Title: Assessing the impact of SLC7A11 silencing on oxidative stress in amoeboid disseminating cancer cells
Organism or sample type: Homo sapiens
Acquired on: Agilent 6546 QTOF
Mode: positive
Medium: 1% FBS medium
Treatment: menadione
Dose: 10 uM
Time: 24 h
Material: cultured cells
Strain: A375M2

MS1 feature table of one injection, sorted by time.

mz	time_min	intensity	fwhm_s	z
353.153	15.09	7.0e3	7	-
548.333	15.09	5.9e3	12	1
365.273	15.11	2.5e4	7	1
469.178	15.11	2.3e4	7	1
288.286	15.11	1.7e4	6	1
343.292	15.11	1.5e4	7	1
240.229	15.11	1.5e4	6	-
519.142	15.11	9.5e3	6	-
133.063	15.11	6.6e3	6	-
505.329	15.12	2.1e4	14	1
509.096	15.16	8.1e3	6	-
1023.360	15.17	2.0e4	5	1
539.147	15.17	1.9e4	6	1
323.302	15.17	9.1e3	5	-
341.312	15.17	6.8e3	5	-
913.445	15.17	6.4e3	7	1
540.148	15.17	5.7e3	6	-
1037.574	15.19	1.3e4	7	1
359.236	15.19	6.1e3	10	-
472.189	15.21	1.1e4	13	-
339.173	15.21	6.3e3	7	-
483.149	15.21	5.6e3	12	-
339.132	15.24	1.7e4	6	1
317.149	15.24	8.8e3	7	-
451.225	15.24	6.0e3	7	-
353.385	15.27	8.3e3	10	1
554.367	15.29	6.4e3	9	-
250.175	15.31	2.2e4	10	1
397.179	15.34	3.2e4	8	1
466.237	15.34	1.9e4	6	1
733.274	15.34	1.3e4	6	1
789.244	15.34	6.1e3	11	-
200.235	15.34	6.0e3	8	-
485.231	15.36	8.3e3	9	1
310.268	15.36	5.8e3	6	-
386.114	15.36	5.7e3	6	-
441.204	15.37	1.7e4	8	1
244.261	15.37	1.3e4	5	-
425.167	15.37	1.1e4	6	-
414.328	15.39	1.5e4	5	1
227.123	15.41	1.6e4	7	-
332.327	15.41	7.3e3	11	-
327.128	15.42	3.4e4	6	1
245.126	15.42	1.2e4	7	-
353.154	15.42	9.1e3	5	-
126.053	15.42	8.2e3	10	-
293.144	15.44	3.6e4	6	1
471.215	15.44	1.4e4	21	1
271.162	15.44	1.2e4	6	-
169.095	15.44	7.8e3	6	-
554.365	15.44	6.6e3	4	-
155.080	15.44	5.5e3	5	-
318.275	15.46	6.1e3	5	-
301.072	15.47	1.7e4	7	1
320.201	15.47	1.3e4	7	1
263.234	15.47	7.8e3	11	-
279.090	15.47	6.0e3	6	-
426.159	15.51	1.7e4	7	1
288.287	15.59	2.9e4	6	1
310.268	15.59	9.2e3	4	-
475.386	15.59	7.8e3	4	-
1162.621	15.62	3.0e4	7	1
626.239	15.62	2.9e4	12	1
1178.615	15.62	1.6e4	8	1
829.269	15.62	7.7e3	8	1
765.297	15.62	5.9e3	7	-
1038.493	15.64	3.6e4	8	1
1076.397	15.64	8.3e3	5	-
710.191	15.64	7.6e3	12	-
1078.302	15.66	7.8e3	6	1
453.072	15.67	2.6e4	6	1
211.142	15.67	1.4e4	6	-
274.095	15.67	5.7e3	5	-
367.131	15.69	1.4e4	8	1
547.237	15.71	8.8e3	7	-
220.932	15.71	8.5e3	187	-
345.109	15.71	6.5e3	5	-
383.064	15.72	3.0e4	6	1
881.491	15.72	2.4e4	7	1
757.364	15.72	2.1e4	6	1
332.597	15.72	1.1e4	12	-
628.339	15.72	9.1e3	5	1
523.175	15.72	5.9e3	11	-
773.267	15.74	3.7e4	7	1
381.184	15.74	3.2e4	7	1
897.483	15.74	7.2e3	9	1
228.266	15.77	1.5e4	7	-
387.318	15.79	1.2e4	5	1
228.241	15.79	6.0e3	5	-
276.266	15.79	5.9e3	5	-
387.137	15.81	1.4e4	8	1
249.155	15.81	6.4e3	83	-
469.178	15.82	9.1e3	7	1
207.030	15.82	7.1e3	6	-
452.171	15.82	5.8e3	14	-
223.062	15.84	5.5e3	5	-
355.243	15.86	6.4e3	4	-
611.240	15.89	2.4e4	6	1
627.213	15.89	5.7e3	8	1
451.168	15.91	1.9e4	14	-
789.241	15.91	1.0e4	7	1
496.336	15.91	5.7e3	29	-
277.138	15.92	8.5e3	7	-
270.277	15.92	6.8e3	6	-
453.204	15.96	6.2e3	31	-
272.256	15.97	2.5e4	7	1
102.090	15.97	1.1e4	7	-
367.090	15.97	9.1e3	11	-
294.237	15.99	1.1e4	7	-
389.180	15.99	9.0e3	6	1
342.383	15.99	6.1e3	4	-
563.371	16.01	1.5e4	16	1
288.919	16.01	5.7e3	44	-
1038.494	16.02	2.5e4	8	1
402.318	16.02	2.0e4	6	1
1162.622	16.02	1.7e4	7	1
296.180	16.02	6.8e3	6	-
626.235	16.02	6.4e3	7	-
1178.614	16.04	6.0e3	7	1
273.107	16.06	1.4e4	9	1
898.323	16.06	5.9e3	10	1
898.339	16.06	5.6e3	6	-
341.385	16.07	1.4e4	24	-
326.375	16.09	1.8e4	10	1
410.370	16.09	1.4e4	5	1
898.311	16.09	7.6e3	5	1
551.205	16.09	6.9e3	7	1
309.081	16.14	7.0e3	7	-
277.250	16.16	2.3e4	20	1
751.282	16.16	7.4e3	7	1
626.240	16.16	7.1e3	26	1
291.232	16.16	5.6e3	5	-
469.179	16.19	8.3e3	7	1
538.247	16.21	1.7e4	8	1
270.277	16.21	1.6e4	6	1
380.323	16.24	8.1e3	6	-
455.221	16.26	2.4e4	10	1
271.185	16.26	1.8e4	8	1
283.272	16.26	6.0e3	5	-
502.138	16.26	5.5e3	5	-
317.150	16.27	2.8e4	6	1
544.332	16.27	2.4e4	29	1
486.162	16.27	2.4e4	6	1
342.370	16.27	1.8e4	5	1
1163.542	16.29	9.5e3	14	1
396.209	16.29	9.0e3	7	1
118.085	16.31	6.3e3	83	-
522.351	16.32	3.2e4	25	1
340.354	16.32	1.8e4	5	1
310.156	16.32	7.5e3	6	1
348.323	16.32	6.6e3	7	-
338.126	16.36	7.9e3	14	-
329.313	16.36	6.7e3	7	-
390.306	16.37	2.7e4	5	1
353.147	16.37	1.4e4	6	-
351.296	16.37	7.9e3	7	-
277.177	16.39	1.7e4	7	1
262.141	16.39	8.7e3	6	-
331.165	16.39	7.2e3	6	-
339.151	16.41	2.2e4	6	1
333.133	16.41	6.6e3	7	-
342.370	16.42	1.4e4	6	1
244.261	16.42	5.6e3	6	-
382.339	16.46	3.3e4	5	1
453.184	16.47	3.6e4	9	1
664.196	16.47	1.5e4	6	1
469.158	16.49	1.3e4	7	1
898.314	16.49	6.5e3	6	1
301.253	16.49	6.1e3	9	-
316.317	16.54	5.4e3	4	-
474.256	16.59	9.4e3	6	1
489.298	16.59	7.6e3	12	1
419.235	16.59	7.4e3	9	1
396.209	16.59	7.0e3	7	1
827.463	16.59	6.9e3	6	1
342.370	16.61	1.7e4	7	1
409.143	16.61	9.7e3	14	-
1052.793	16.62	6.4e3	35	-
340.354	16.64	2.0e4	5	-
785.270	16.64	6.3e3	10	1
323.302	16.64	5.6e3	5	-
626.240	16.66	7.9e3	8	1
769.297	16.67	2.2e4	9	1
554.368	16.67	2.1e4	6	-
447.122	16.67	9.5e3	6	-
555.383	16.67	9.3e3	34	-
546.348	16.69	1.3e4	49	-
429.074	16.69	6.1e3	7	1
388.091	16.71	1.1e4	6	1
348.323	16.71	5.7e3	5	-
762.391	16.72	1.4e4	7	1
299.180	16.74	1.1e4	6	-
628.196	16.74	7.4e3	6	1
335.216	16.74	6.6e3	19	-
340.354	16.77	2.4e4	6	1
316.318	16.79	1.3e4	6	1
1163.541	16.79	9.6e3	13	-
445.179	16.79	7.9e3	14	1
282.276	16.81	1.0e4	5	-
524.366	16.83	1.4e4	48	1
555.388	16.83	9.4e3	21	-
619.194	16.83	7.1e3	8	1
419.156	16.84	3.0e4	5	1
237.110	16.84	2.1e4	7	1
209.115	16.84	1.9e4	7	1
898.314	16.84	1.7e4	12	1
349.131	16.84	8.7e3	7	1
255.120	16.86	2.9e4	7	1
1067.783	16.86	8.2e3	22	1
293.067	16.86	7.4e3	7	-
383.324	16.86	6.8e3	5	-
293.171	16.86	6.1e3	7	-
423.132	16.86	6.0e3	7	-
403.196	16.88	2.2e4	10	1
419.168	16.88	1.7e4	10	1
232.110	16.88	1.1e4	7	1
383.180	16.88	9.4e3	10	-
516.281	16.88	7.3e3	23	-
917.596	16.88	6.3e3	9	1
439.206	16.88	6.2e3	7	-
342.370	16.89	2.3e4	5	1
515.278	16.93	2.4e4	23	-
1051.791	16.93	1.3e4	56	1
1163.541	16.93	8.7e3	11	-
570.362	16.93	7.5e3	65	-
554.383	16.94	2.8e4	65	-
385.159	16.94	5.7e3	7	-
340.354	16.96	2.5e4	5	1
374.323	16.96	2.3e4	6	1
453.184	16.98	3.3e4	7	1
587.298	16.98	8.9e3	21	-
469.158	16.98	7.8e3	6	-
511.247	16.98	7.2e3	12	1
569.359	16.99	1.8e4	64	-
277.175	16.99	1.0e4	7	1
519.170	16.99	6.8e3	7	1
515.353	17.01	3.1e4	10	1
789.242	17.01	2.1e4	7	1
365.310	17.01	1.9e4	6	1
449.145	17.03	2.0e4	5	1
371.324	17.03	9.1e3	8	1
393.304	17.03	7.8e3	6	1
316.318	17.03	6.6e3	5	-
372.309	17.03	5.8e3	6	-
103.954	17.04	1.1e4	230	-
537.204	17.04	6.0e3	9	1
288.919	17.04	5.8e3	99	-
268.262	17.06	5.6e3	8	-
493.370	17.08	7.5e3	10	1
349.179	17.09	5.9e3	101	-
513.262	17.11	1.0e4	13	1
258.277	17.13	2.7e4	6	1
264.267	17.13	9.3e3	6	-
402.235	17.13	7.6e3	8	-
380.253	17.14	1.3e4	8	1
456.195	17.14	1.1e4	15	-
819.510	17.16	1.6e4	21	1
319.055	17.18	1.8e4	8	1
555.366	17.18	1.2e4	64	1
943.655	17.18	1.2e4	31	1
555.381	17.18	1.0e4	16	-
256.261	17.18	9.3e3	36	-
514.143	17.18	5.9e3	7	1
1163.543	17.19	6.7e3	5	-
507.194	17.21	1.3e4	9	1
315.153	17.21	6.5e3	8	-
256.298	17.23	8.6e3	6	-
476.262	17.23	7.2e3	9	-
342.370	17.24	3.1e4	6	1
119.084	17.26	2.0e4	6	-
460.266	17.26	1.8e4	7	1
281.135	17.26	7.1e3	7	-
499.159	17.26	6.1e3	6	-
967.582	17.28	1.3e4	9	1
135.079	17.28	1.0e4	6	-
450.287	17.29	8.3e3	5	1
359.143	17.33	1.1e4	7	1
305.169	17.33	8.5e3	9	-
391.325	17.33	6.8e3	8	-
617.243	17.34	1.6e4	9	1
340.354	17.36	3.0e4	6	1
329.133	17.38	1.4e4	7	1
475.321	17.38	1.2e4	24	1
327.175	17.38	8.1e3	6	-
540.401	17.38	5.8e3	9	-
898.315	17.38	5.7e3	12	1
409.338	17.39	1.2e4	6	1
395.164	17.41	3.1e4	12	1
393.149	17.43	1.1e4	8	1
251.124	17.43	7.0e3	8	-
482.356	17.44	1.3e4	27	-
433.339	17.44	9.7e3	6	1
367.163	17.44	8.5e3	7	-
339.152	17.44	8.4e3	8	1
113.059	17.44	8.3e3	6	-
339.118	17.46	3.2e4	7	1
241.141	17.46	2.3e4	7	1
331.166	17.46	2.3e4	7	1
107.084	17.46	1.5e4	7	-
269.136	17.46	1.4e4	7	1
135.079	17.46	1.2e4	7	-
181.121	17.46	1.2e4	7	-
163.074	17.46	1.2e4	6	-
209.115	17.46	9.6e3	7	-
345.181	17.46	6.4e3	6	-
504.338	17.48	1.0e4	33	1
429.184	17.48	6.3e3	42	1
529.353	17.49	1.7e4	9	1
359.143	17.49	6.0e3	6	-
468.305	17.51	1.2e4	7	1
490.286	17.51	1.2e4	7	1
417.140	17.53	2.0e4	7	1
321.128	17.54	3.4e4	7	1
409.180	17.54	3.1e4	10	1
555.386	17.54	1.0e4	17	-
367.147	17.54	5.6e3	10	-
547.342	17.54	5.5e3	15	1
963.497	17.56	1.1e4	7	1
493.243	17.56	6.9e3	6	2
425.154	17.56	5.7e3	11	-
194.116	17.58	9.9e3	6	-
351.175	17.58	5.8e3	9	-
305.281	17.59	1.4e4	35	1
343.149	17.59	8.5e3	9	1
335.216	17.59	7.5e3	14	1
713.417	17.59	6.3e3	6	1
495.216	17.59	5.8e3	6	-
919.471	17.61	3.1e4	6	1
307.074	17.63	1.0e4	7	-
828.465	17.63	7.6e3	7	1
471.230	17.63	6.0e3	7	2
827.463	17.64	1.4e4	9	1
647.386	17.66	1.7e4	9	1
789.419	17.66	1.7e4	7	1
318.313	17.66	1.3e4	5	-
449.145	17.66	8.0e3	6	1
771.511	17.66	6.0e3	9	1
415.119	17.66	5.6e3	7	-
235.131	17.68	8.5e3	10	-
913.546	17.68	7.9e3	7	1
475.233	17.68	7.7e3	76	-
427.168	17.68	7.2e3	19	1
771.518	17.68	6.0e3	13	1
377.164	17.68	6.0e3	7	-
554.367	17.69	2.8e4	7	1
281.292	17.69	1.2e4	6	1
357.183	17.69	6.3e3	6	-
379.163	17.71	8.8e3	6	-
317.103	17.71	8.5e3	78	-
451.190	17.74	1.5e4	6	1
249.107	17.74	1.2e4	7	-
299.099	17.74	9.1e3	7	-
464.303	17.74	6.4e3	6	1
307.222	17.76	6.0e3	10	-
342.370	17.78	1.2e4	6	1
423.195	17.78	1.2e4	6	1
539.205	17.79	2.0e4	6	1
315.154	17.79	1.1e4	7	1
310.232	17.79	1.0e4	7	1
371.144	17.79	7.7e3	12	-
700.506	17.79	5.8e3	8	-
945.658	17.79	5.6e3	67	1
820.514	17.81	1.8e4	70	-
417.278	17.81	7.2e3	8	-
431.237	17.83	1.6e4	73	-
407.164	17.84	1.9e4	6	1
373.253	17.86	9.1e3	6	-
285.201	17.86	8.8e3	7	-
819.511	17.88	3.4e4	66	-
329.227	17.88	8.9e3	7	1
226.949	17.91	9.6e3	112	-
432.239	17.91	6.1e3	54	1
514.236	17.91	5.7e3	12	-
821.514	17.93	8.3e3	50	-
583.267	17.93	7.7e3	7	1
453.164	17.94	1.8e4	7	1
827.463	17.94	8.6e3	8	-
337.232	17.94	6.9e3	17	-
572.325	17.94	5.5e3	22	-
507.216	17.98	6.6e3	15	1
493.162	17.98	6.2e3	7	-
963.497	17.99	2.5e4	7	1
930.670	17.99	1.4e4	105	-
555.373	17.99	1.4e4	44	-
493.242	17.99	6.8e3	5	2
555.391	18.01	1.1e4	7	-
300.287	18.01	7.7e3	8	-
457.150	18.01	6.8e3	7	-
1068.785	18.01	6.3e3	44	-
425.286	18.01	5.9e3	17	1
539.242	18.04	2.0e4	8	1
381.258	18.04	9.8e3	9	1
385.339	18.04	8.1e3	7	-
425.283	18.04	7.5e3	10	1
249.181	18.04	5.9e3	8	-
935.444	18.06	7.1e3	6	1
415.300	18.06	5.7e3	72	-
469.179	18.08	8.6e3	13	-
268.298	18.08	7.7e3	6	-
526.288	18.09	3.3e4	6	1
